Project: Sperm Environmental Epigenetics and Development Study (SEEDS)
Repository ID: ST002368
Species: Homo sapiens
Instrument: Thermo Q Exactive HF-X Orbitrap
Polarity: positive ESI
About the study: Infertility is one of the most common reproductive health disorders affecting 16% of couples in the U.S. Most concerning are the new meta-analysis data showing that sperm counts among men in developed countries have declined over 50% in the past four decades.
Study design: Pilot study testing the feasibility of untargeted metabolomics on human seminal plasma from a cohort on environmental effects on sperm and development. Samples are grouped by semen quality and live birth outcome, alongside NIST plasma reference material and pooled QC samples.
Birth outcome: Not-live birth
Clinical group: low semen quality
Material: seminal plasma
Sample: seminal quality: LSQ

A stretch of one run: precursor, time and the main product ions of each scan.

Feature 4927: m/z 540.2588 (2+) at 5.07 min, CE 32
110.072 100 / 540.261 74 / 100.076 30 / 156.077 21 / 496.745 18 / 186.124 15 / 88.039 12 / 239.150 10 / 490.724 10 / 531.753 9 / 531.258 8 / 335.170 8 / 980.444 8 / 169.097 8

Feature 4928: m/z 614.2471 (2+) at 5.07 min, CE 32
186.124 100 / 605.755 70 / 110.072 70 / 605.260 57 / 596.233 41 / 255.109 40 / 214.118 34 / 450.197 31 / 587.235 30 / 272.135 29 / 229.156 28 / 87.055 26 / 499.308 26 / 129.103 26

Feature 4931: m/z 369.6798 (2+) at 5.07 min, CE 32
239.151 100 / 256.177 81 / 110.072 77 / 369.681 41 / 72.081 37 / 341.265 26 / 70.065 17 / 306.146 15 / 329.152 15 / 112.087 12 / 185.105 11 / 347.687 11 / 254.150 10 / 312.169 10

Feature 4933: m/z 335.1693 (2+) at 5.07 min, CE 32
335.170 100 / 110.071 85 / 156.077 47 / 72.081 30 / 239.151 19 / 312.167 13 / 514.262 10 / 486.267 10 / 256.177 7 / 241.130 7 / 70.065 6 / 385.220 6 / 326.165 5 / 102.055 5

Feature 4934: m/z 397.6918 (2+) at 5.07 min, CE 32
110.071 100 / 86.096 42 / 88.039 14 / 156.077 13 / 72.081 9 / 292.130 8 / 269.163 8 / 70.065 7 / 84.044 7 / 132.102 7 / 344.836 7 / 221.102 6 / 112.087 5 / 101.071 5

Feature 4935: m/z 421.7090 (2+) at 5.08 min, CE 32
70.065 100 / 229.154 30 / 87.055 25 / 614.278 14 / 88.039 12 / 184.072 8 / 182.081 8 / 597.238 7 / 129.066 6 / 212.065 6 / 580.211 6 / 240.099 6 / 84.044 5 / 86.096 5

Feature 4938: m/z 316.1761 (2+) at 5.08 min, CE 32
153.041 100 / 110.071 61 / 70.066 21 / 199.148 21 / 461.298 21 / 72.081 19 / 84.081 16 / 235.162 15 / 302.056 13 / 84.044 13 / 284.167 12 / 55.055 11 / 324.158 10 / 275.663 10

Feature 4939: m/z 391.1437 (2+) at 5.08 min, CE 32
355.187 100 / 307.166 79 / 230.139 60 / 373.197 43 / 72.081 25 / 110.072 23 / 255.170 22 / 212.129 20 / 229.155 19 / 337.175 19 / 149.023 19 / 116.071 19 / 164.107 18 / 70.065 14

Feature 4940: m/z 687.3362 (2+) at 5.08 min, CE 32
687.339 100 / 110.072 27 / 129.102 15 / 136.077 7 / 101.072 7 / 328.116 6 / 678.317 6 / 691.322 6 / 576.310 4 / 271.090 4 / 327.129 4 / 552.289 4 / 240.137 3 / 185.165 3

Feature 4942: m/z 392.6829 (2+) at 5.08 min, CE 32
392.683 100 / 110.071 73 / 156.077 47 / 335.169 38 / 187.108 20 / 72.081 10 / 335.669 9 / 629.296 7 / 241.131 7 / 369.680 6 / 239.151 6 / 70.065 5 / 112.087 5 / 486.266 5

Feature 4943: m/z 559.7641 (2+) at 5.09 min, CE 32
559.765 100 / 491.234 39 / 491.736 15 / 110.071 11 / 186.124 10 / 450.199 6 / 156.077 4 / 551.253 4 / 426.712 4 / 214.119 3 / 669.326 3 / 482.228 3 / 378.215 3 / 532.271 3

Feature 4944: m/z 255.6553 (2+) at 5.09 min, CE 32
156.077 100 / 110.071 55 / 86.096 48 / 246.650 46 / 197.128 38 / 269.161 29 / 84.044 29 / 196.145 19 / 224.140 14 / 247.149 13 / 83.061 10 / 251.150 10 / 223.648 8 / 157.079 6

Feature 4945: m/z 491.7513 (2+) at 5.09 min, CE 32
491.752 100 / 72.081 86 / 171.149 42 / 156.077 35 / 110.072 30 / 784.360 20 / 335.170 15 / 199.144 11 / 669.330 10 / 442.217 10 / 532.277 8 / 187.108 7 / 239.152 7 / 392.684 6

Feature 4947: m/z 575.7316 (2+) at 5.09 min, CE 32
575.733 100 / 186.124 75 / 110.072 73 / 156.077 36 / 553.234 34 / 523.726 33 / 214.119 28 / 112.087 21 / 517.222 19 / 566.726 18 / 553.733 18 / 141.102 16 / 169.098 15 / 567.222 15

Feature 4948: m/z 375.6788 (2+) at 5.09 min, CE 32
375.678 100 / 110.071 30 / 72.081 18 / 319.138 14 / 70.065 12 / 127.087 7 / 728.364 6 / 156.077 5 / 499.301 5 / 112.087 5 / 229.156 5 / 252.057 4 / 319.640 3 / 88.039 3

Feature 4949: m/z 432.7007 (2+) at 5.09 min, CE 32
432.700 100 / 376.159 15 / 110.071 15 / 201.124 11 / 70.065 10 / 72.081 9 / 204.099 8 / 424.187 7 / 87.055 6 / 419.214 6 / 326.165 5 / 366.102 5 / 499.297 4 / 86.096 4

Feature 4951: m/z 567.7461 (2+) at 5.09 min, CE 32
567.747 100 / 110.071 31 / 340.158 17 / 361.169 16 / 499.216 15 / 545.778 14 / 558.749 14 / 559.237 14 / 156.077 9 / 186.124 9 / 331.647 6 / 499.720 6 / 361.669 6 / 490.213 6

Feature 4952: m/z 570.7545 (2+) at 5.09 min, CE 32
570.755 100 / 110.072 29 / 502.226 22 / 562.249 11 / 178.059 11 / 502.728 10 / 450.197 9 / 561.749 9 / 493.222 8 / 86.096 7 / 433.202 7 / 201.123 7 / 136.075 6 / 84.081 5

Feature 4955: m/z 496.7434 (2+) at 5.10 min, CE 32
110.072 100 / 72.081 78 / 100.076 73 / 496.744 52 / 156.077 41 / 70.065 23 / 893.413 22 / 447.211 21 / 335.169 19 / 86.097 14 / 84.044 13 / 794.333 13 / 129.103 12 / 84.081 12

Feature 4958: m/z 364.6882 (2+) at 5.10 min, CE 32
70.065 100 / 500.223 31 / 229.154 25 / 87.055 20 / 88.040 17 / 483.194 8 / 501.212 7 / 386.176 7 / 290.625 7 / 255.108 6 / 438.172 6 / 302.824 5 / 276.633 5 / 282.113 5

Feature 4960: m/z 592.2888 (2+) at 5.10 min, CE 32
592.290 100 / 110.072 91 / 186.124 62 / 214.119 21 / 136.076 19 / 84.045 19 / 756.361 17 / 970.471 16 / 141.103 15 / 583.776 14 / 237.127 13 / 169.098 11 / 84.081 11 / 127.087 11

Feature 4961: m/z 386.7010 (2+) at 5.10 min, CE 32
364.708 100 / 110.072 48 / 72.081 37 / 308.168 35 / 365.207 35 / 84.045 25 / 86.096 22 / 227.139 17 / 102.055 17 / 70.066 17 / 87.055 15 / 156.078 15 / 84.081 14 / 112.088 13

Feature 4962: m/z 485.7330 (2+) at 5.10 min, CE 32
110.072 100 / 485.733 65 / 378.684 27 / 72.081 26 / 136.076 23 / 86.096 22 / 84.081 18 / 129.102 18 / 84.044 16 / 481.504 16 / 247.107 16 / 481.258 15 / 239.151 14 / 419.216 14

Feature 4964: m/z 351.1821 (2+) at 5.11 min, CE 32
351.182 100 / 294.640 57 / 295.143 14 / 70.065 12 / 86.096 9 / 112.087 7 / 222.655 6 / 166.114 5 / 321.662 5 / 287.177 5 / 175.119 4 / 115.087 4 / 84.044 4 / 230.634 3

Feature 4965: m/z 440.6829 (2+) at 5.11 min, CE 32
440.683 100 / 431.677 35 / 432.174 24 / 364.120 17 / 254.125 15 / 70.065 14 / 384.139 14 / 86.097 12 / 375.143 10 / 284.066 10 / 110.072 10 / 375.630 7 / 84.044 6 / 517.248 6

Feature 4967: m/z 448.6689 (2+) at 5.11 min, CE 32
448.669 100 / 70.065 54 / 404.642 42 / 110.071 40 / 229.155 35 / 334.596 26 / 86.096 23 / 254.124 22 / 440.158 20 / 87.055 18 / 84.081 18 / 84.045 18 / 308.044 17 / 321.103 16

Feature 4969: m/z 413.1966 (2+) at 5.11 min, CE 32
70.065 100 / 229.156 19 / 87.055 16 / 86.096 13 / 110.072 13 / 597.240 12 / 88.040 12 / 580.214 10 / 201.124 7 / 70.029 6 / 112.087 6 / 84.081 5 / 293.149 5 / 301.142 5

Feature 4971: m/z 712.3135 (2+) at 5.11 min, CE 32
702.828 100 / 110.072 66 / 703.320 49 / 129.102 43 / 126.055 35 / 101.071 35 / 201.124 34 / 138.055 30 / 193.082 29 / 216.098 28 / 186.076 28 / 247.091 27 / 144.065 27 / 204.087 23

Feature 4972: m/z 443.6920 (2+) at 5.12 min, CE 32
110.071 100 / 72.081 69 / 336.172 53 / 156.077 41 / 434.688 39 / 335.670 27 / 84.045 17 / 435.187 17 / 84.081 14 / 157.080 14 / 111.075 14 / 70.065 13 / 129.103 12 / 336.675 11

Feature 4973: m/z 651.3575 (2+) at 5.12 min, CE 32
651.354 100 / 129.102 37 / 185.165 15 / 131.082 14 / 110.072 12 / 147.077 11 / 242.112 10 / 130.051 9 / 186.124 8 / 234.109 8 / 101.071 8 / 755.346 7 / 755.613 6 / 642.353 6

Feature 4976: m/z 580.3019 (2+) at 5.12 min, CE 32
110.072 100 / 86.096 52 / 129.103 43 / 84.044 41 / 201.123 30 / 84.081 30 / 593.270 24 / 101.071 19 / 571.296 18 / 156.077 15 / 147.077 15 / 593.600 15 / 136.076 14 / 130.050 12

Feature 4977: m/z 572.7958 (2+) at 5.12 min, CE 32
116.071 100 / 563.790 95 / 110.072 65 / 129.102 56 / 564.291 48 / 86.096 45 / 84.081 41 / 84.044 31 / 524.774 28 / 545.782 24 / 506.259 22 / 554.783 19 / 525.272 19 / 530.778 17

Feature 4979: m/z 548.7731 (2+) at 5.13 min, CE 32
186.124 100 / 548.772 98 / 110.071 93 / 156.077 39 / 214.118 36 / 883.419 34 / 669.338 25 / 169.098 23 / 136.077 18 / 784.357 17 / 237.127 16 / 141.102 16 / 86.097 16 / 127.088 15

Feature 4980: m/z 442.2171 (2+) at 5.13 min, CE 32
442.216 100 / 335.170 66 / 110.071 56 / 72.081 50 / 156.077 45 / 335.671 14 / 187.107 10 / 514.261 9 / 486.266 9 / 239.150 7 / 728.357 7 / 215.101 6 / 419.213 6 / 84.044 5

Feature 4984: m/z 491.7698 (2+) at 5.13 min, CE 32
116.071 100 / 129.102 43 / 491.769 42 / 84.081 21 / 70.065 18 / 867.471 16 / 420.240 14 / 86.096 14 / 434.237 12 / 240.135 11 / 425.727 8 / 420.744 7 / 754.385 6 / 229.155 6

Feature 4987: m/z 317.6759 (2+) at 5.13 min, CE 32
317.676 100 / 130.050 45 / 294.673 35 / 110.071 24 / 156.077 21 / 203.628 19 / 84.045 16 / 295.174 13 / 350.233 12 / 153.041 11 / 245.147 10 / 308.671 9 / 268.151 8 / 226.631 7

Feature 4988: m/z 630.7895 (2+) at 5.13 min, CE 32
193.082 100 / 355.162 76 / 129.103 71 / 101.071 67 / 383.157 61 / 110.072 58 / 853.406 56 / 754.345 55 / 106.050 53 / 175.071 52 / 284.087 50 / 216.098 46 / 621.784 40 / 227.066 37

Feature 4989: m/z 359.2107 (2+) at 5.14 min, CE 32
147.077 100 / 129.102 86 / 84.081 85 / 72.081 84 / 84.045 68 / 86.096 64 / 74.060 60 / 203.103 59 / 120.082 57 / 359.208 53 / 307.698 39 / 110.072 35 / 272.182 35 / 231.100 27

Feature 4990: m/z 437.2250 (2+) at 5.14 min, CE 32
393.217 100 / 415.230 51 / 336.675 41 / 393.718 24 / 185.092 18 / 415.731 15 / 287.178 13 / 84.044 13 / 222.656 11 / 337.176 9 / 70.065 8 / 358.689 8 / 230.635 7 / 102.055 7

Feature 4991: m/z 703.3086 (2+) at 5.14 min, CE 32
185.092 100 / 193.082 49 / 213.086 49 / 129.103 41 / 216.098 41 / 101.071 35 / 110.072 34 / 385.138 23 / 954.464 22 / 628.789 21 / 106.050 20 / 175.072 19 / 303.130 18 / 102.055 16

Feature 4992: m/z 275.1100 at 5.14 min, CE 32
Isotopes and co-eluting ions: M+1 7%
275.110 100 / 217.105 6 / 243.160 1 / 84.081 1 / 260.901 1

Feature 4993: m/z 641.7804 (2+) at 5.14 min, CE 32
110.071 100 / 745.613 76 / 185.165 75 / 745.355 64 / 749.869 44 / 717.861 39 / 129.102 38 / 101.071 28 / 778.131 24 / 136.076 24 / 147.077 22 / 140.070 22 / 766.372 21 / 102.055 20

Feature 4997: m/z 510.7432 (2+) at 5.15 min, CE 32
510.744 100 / 645.347 37 / 110.072 30 / 499.588 26 / 84.044 23 / 84.081 22 / 129.103 18 / 714.371 17 / 88.040 16 / 499.916 16 / 462.217 16 / 87.055 15 / 460.284 13 / 132.077 13

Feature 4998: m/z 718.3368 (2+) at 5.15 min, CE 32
702.325 100 / 110.071 64 / 702.819 44 / 129.103 41 / 718.339 35 / 691.336 13 / 101.071 12 / 576.311 11 / 203.101 9 / 693.321 9 / 231.098 9 / 552.299 8 / 195.080 8 / 786.077 8

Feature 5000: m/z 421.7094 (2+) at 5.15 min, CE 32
70.065 100 / 110.071 44 / 229.153 30 / 87.055 29 / 84.044 24 / 614.277 23 / 84.081 17 / 129.101 16 / 88.039 14 / 86.097 13 / 184.071 10 / 390.199 9 / 597.241 9 / 213.124 8

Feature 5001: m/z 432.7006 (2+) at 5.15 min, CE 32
201.124 100 / 204.098 73 / 187.071 41 / 229.118 38 / 86.096 38 / 110.072 30 / 344.144 27 / 87.055 24 / 170.044 21 / 432.701 20 / 70.065 16 / 88.039 13 / 129.102 12 / 84.044 12

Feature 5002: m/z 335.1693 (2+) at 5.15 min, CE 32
110.072 100 / 317.211 53 / 132.103 47 / 156.078 44 / 70.065 42 / 86.096 38 / 144.065 37 / 84.081 36 / 160.097 30 / 172.121 27 / 312.175 27 / 261.059 25 / 84.044 24 / 229.154 23

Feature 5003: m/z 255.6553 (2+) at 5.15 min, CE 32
196.920 100 / 110.071 71 / 192.104 63 / 225.045 63 / 223.064 58 / 241.950 55 / 183.911 51 / 156.076 49 / 214.928 47 / 227.021 38 / 241.035 37 / 84.081 33 / 240.939 32 / 113.072 28

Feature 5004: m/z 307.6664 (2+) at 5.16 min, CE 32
70.065 100 / 386.178 60 / 272.135 18 / 255.109 18 / 229.156 12 / 88.040 10 / 387.179 10 / 358.184 10 / 219.609 7 / 86.096 5 / 341.156 5 / 276.149 3 / 271.151 3 / 71.069 3

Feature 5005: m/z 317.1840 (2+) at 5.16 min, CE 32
153.041 100 / 294.674 63 / 130.050 52 / 110.071 32 / 156.077 32 / 203.628 31 / 481.328 23 / 84.044 21 / 84.081 18 / 350.236 17 / 308.671 17 / 200.154 16 / 268.151 15 / 245.146 15

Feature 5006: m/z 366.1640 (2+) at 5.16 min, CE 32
72.081 100 / 110.072 61 / 335.169 53 / 156.077 40 / 186.124 38 / 84.044 30 / 154.050 30 / 442.218 30 / 392.682 29 / 433.207 28 / 127.087 22 / 354.833 21 / 102.055 18 / 70.065 15

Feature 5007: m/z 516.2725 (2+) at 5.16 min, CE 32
507.267 100 / 129.102 60 / 332.193 47 / 507.767 46 / 102.055 38 / 84.044 35 / 140.071 30 / 84.081 30 / 261.156 27 / 147.113 25 / 431.262 24 / 86.097 23 / 516.280 20 / 241.083 19

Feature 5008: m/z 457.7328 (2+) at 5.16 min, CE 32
72.081 100 / 129.102 100 / 110.072 77 / 84.081 71 / 84.045 66 / 86.097 35 / 363.169 33 / 270.106 31 / 101.071 28 / 242.113 28 / 240.136 25 / 102.055 25 / 327.132 25 / 239.152 22

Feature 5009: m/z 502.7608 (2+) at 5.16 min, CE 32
502.761 100 / 116.071 39 / 129.102 23 / 110.072 15 / 445.229 15 / 84.081 13 / 86.097 13 / 70.065 13 / 431.230 12 / 861.457 9 / 445.729 8 / 84.045 7 / 431.734 5 / 889.466 5

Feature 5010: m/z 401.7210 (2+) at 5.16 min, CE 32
401.722 100 / 84.081 94 / 110.072 57 / 392.715 54 / 129.102 47 / 84.044 39 / 102.055 32 / 390.228 31 / 148.061 31 / 86.097 26 / 70.065 19 / 72.081 18 / 328.193 17 / 393.209 16

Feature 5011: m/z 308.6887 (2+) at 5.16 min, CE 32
70.065 100 / 387.181 45 / 386.178 29 / 84.081 23 / 71.069 15 / 272.135 13 / 255.109 13 / 130.050 12 / 273.139 10 / 88.039 10 / 299.682 9 / 256.109 9 / 130.085 9 / 229.157 9

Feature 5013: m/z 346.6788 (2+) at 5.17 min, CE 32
116.071 100 / 70.065 56 / 84.081 34 / 129.102 33 / 86.096 24 / 84.044 17 / 295.166 15 / 318.168 15 / 110.071 14 / 240.135 10 / 155.082 10 / 318.668 10 / 395.652 9 / 130.050 7

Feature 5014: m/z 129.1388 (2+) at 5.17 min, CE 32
84.045 100 / 115.015 82 / 84.081 58 / 112.112 30 / 129.138 19 / 127.035 18 / 113.019 14 / 83.069 8 / 133.026 7 / 96.938 7 / 97.004 5 / 57.034 5 / 56.050 4 / 58.066 4

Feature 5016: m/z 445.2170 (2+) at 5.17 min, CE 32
110.072 100 / 129.103 56 / 84.081 52 / 84.044 49 / 156.076 48 / 72.081 45 / 86.096 36 / 201.124 31 / 159.077 19 / 102.055 18 / 88.039 17 / 141.065 15 / 70.066 14 / 302.786 14

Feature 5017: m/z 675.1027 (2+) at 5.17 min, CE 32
185.165 100 / 110.072 62 / 213.160 36 / 101.071 30 / 136.076 28 / 147.077 25 / 129.102 24 / 140.071 24 / 102.055 23 / 231.097 23 / 130.050 22 / 781.881 17 / 203.102 16 / 781.628 16
